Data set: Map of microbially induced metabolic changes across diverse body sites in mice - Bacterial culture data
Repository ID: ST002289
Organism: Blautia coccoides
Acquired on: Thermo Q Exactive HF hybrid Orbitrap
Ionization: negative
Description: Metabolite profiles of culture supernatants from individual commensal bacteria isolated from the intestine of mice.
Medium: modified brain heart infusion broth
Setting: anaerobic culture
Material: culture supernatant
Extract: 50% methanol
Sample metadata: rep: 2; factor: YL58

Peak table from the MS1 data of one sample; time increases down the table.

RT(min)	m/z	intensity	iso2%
9.46	96.969	6.9e4	-
9.46	100.926	5.9e4	-
9.48	117.919	7.6e4	-
9.48	84.938	1.2e4	-
9.49	116.035	3.0e4	-
9.49	174.925	1.3e4	-
9.50	117.924	2.2e4	-
9.52	100.926	4.7e4	-
9.52	101.941	2.5e4	-
9.52	100.952	1.8e4	-
9.53	145.926	2.0e4	-
9.53	331.106	1.8e4	-
9.53	101.924	1.6e4	-
9.55	100.926	5.3e4	-
9.57	100.914	1.8e4	-
9.62	193.926	2.7e4	-
9.62	115.943	1.5e4	-
9.63	100.926	5.4e4	-
9.63	116.035	3.5e4	-
9.63	128.928	3.4e4	-
9.63	115.897	1.5e4	-
9.64	312.835	3.8e4	-
9.64	331.106	2.0e4	-
9.65	146.927	1.7e4	-
9.67	129.936	3.1e4	-
9.67	193.926	3.1e4	-
9.68	192.928	4.2e4	-
9.68	328.808	3.1e4	-
9.69	114.934	2.7e4	-
9.72	117.019	1.1e4	-
9.73	137.891	2.1e4	-
9.77	115.897	1.3e4	-
9.78	100.926	4.9e4	-
9.78	145.931	1.9e4	-
9.78	313.835	1.1e4	-
9.79	101.941	2.5e4	-
9.79	100.914	1.6e4	-
9.82	145.931	1.7e4	-
9.83	136.892	1.4e4	-
9.83	100.914	1.1e4	-
9.84	100.926	3.9e4	-
9.88	118.926	1.2e4	-
9.88	100.952	1.1e4	-
9.89	97.931	2.0e4	-
9.89	117.055	1.2e4	-
9.91	116.035	3.6e4	-
9.91	179.891	1.1e4	-
9.92	100.926	4.5e4	-
9.92	146.927	1.4e4	-
9.92	100.914	1.1e4	-
9.93	114.934	2.5e4	-
9.95	145.931	1.9e4	-
10.00	331.106	1.3e4	-
10.01	97.931	1.7e4	-
10.01	146.927	1.3e4	-
10.02	96.969	3.0e4	-
10.02	101.941	2.0e4	-
10.03	116.035	3.4e4	-
10.03	121.904	1.5e4	-
10.05	119.907	4.8e4	-
10.05	100.926	4.2e4	-
10.06	115.897	1.0e4	-
10.07	146.927	1.3e4	-
10.08	75.008	1.7e4	-
10.11	100.926	4.1e4	-
10.13	207.836	5.4e4	-
10.22	207.836	6.0e4	-
10.22	96.969	2.4e4	-
10.24	119.907	4.4e4	-
10.24	117.928	3.8e4	-
10.25	101.941	1.6e4	-
10.32	117.924	1.1e4	-
10.36	215.867	6.1e4	-
10.36	125.873	2.0e4	-
10.39	117.928	3.3e4	-
10.41	100.926	2.8e4	-
10.41	209.833	2.3e4	-
10.41	331.106	1.1e4	-
10.43	224.802	1.3e4	-
10.45	180.973	1.5e4	-
10.46	96.969	1.8e4	-
10.48	114.934	1.5e4	-
10.49	217.864	4.0e4	-
10.49	117.919	3.5e4	-
10.49	225.896	2.5e4	34
10.50	117.928	3.3e4	-
10.50	145.931	1.1e4	-
10.55	205.839	7.3e4	-
10.55	331.106	1.1e4	-
10.59	127.870	1.3e4	-
10.60	207.836	7.2e4	-
10.60	114.934	1.4e4	-
10.70	96.969	1.6e4	-
10.72	117.928	3.0e4	-
10.72	117.919	2.7e4	-
10.77	117.919	2.4e4	-
10.78	100.926	1.6e4	-
10.80	96.969	1.3e4	-
10.82	117.919	2.8e4	-
10.87	96.969	1.3e4	-
